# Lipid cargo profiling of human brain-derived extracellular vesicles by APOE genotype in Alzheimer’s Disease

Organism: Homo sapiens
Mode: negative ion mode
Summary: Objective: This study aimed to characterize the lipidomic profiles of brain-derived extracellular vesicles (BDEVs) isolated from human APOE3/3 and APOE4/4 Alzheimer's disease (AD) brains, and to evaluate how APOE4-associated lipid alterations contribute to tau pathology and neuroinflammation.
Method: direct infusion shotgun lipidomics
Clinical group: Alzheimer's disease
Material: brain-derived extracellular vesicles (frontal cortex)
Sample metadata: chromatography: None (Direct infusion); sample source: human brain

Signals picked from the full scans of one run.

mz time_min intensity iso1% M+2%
796.516 3.34 1.2e5 - -
798.566 3.34 1.1e5 - -
821.518 3.34 9.9e4 - -
909.640 3.34 9.5e4 - -
833.649 3.34 7.9e4 - -
744.954 3.35 8.5e4 - -
881.521 3.36 1.0e5 - -
788.507 3.36 9.8e4 - -
949.530 3.36 9.4e4 - -
936.843 3.37 8.4e4 - -
587.319 3.37 1.0e5 - -
699.982 3.37 8.9e4 - -
784.513 3.39 1.1e5 - -
874.583 3.39 9.7e4 - -
821.536 3.39 9.5e4 - -
872.641 3.39 9.3e4 - -
916.521 3.39 9.1e4 - -
917.542 3.39 8.0e4 - -
700.486 3.40 8.5e4 - -
681.504 3.40 8.2e4 - -
592.363 3.44 8.6e4 - -
814.525 3.45 1.0e5 - -
794.568 3.47 1.1e5 - -
756.556 3.47 7.8e4 - -
683.503 3.47 7.8e4 - -
805.543 3.48 1.1e5 - -
770.571 3.48 8.0e4 - -
694.957 3.48 8.0e4 - -
788.583 3.50 1.0e5 - -
601.498 3.50 9.0e4 - -
835.647 3.50 7.8e4 - -
817.505 3.51 8.9e4 - -
765.526 3.51 8.1e4 - -
859.629 3.51 8.1e4 - -
752.501 3.51 8.0e4 - -
654.560 3.51 9.8e4 - -
778.539 3.51 7.7e4 - -
943.805 3.52 1.0e5 - -
909.638 3.52 7.8e4 - -
848.655 3.53 1.6e5 - -
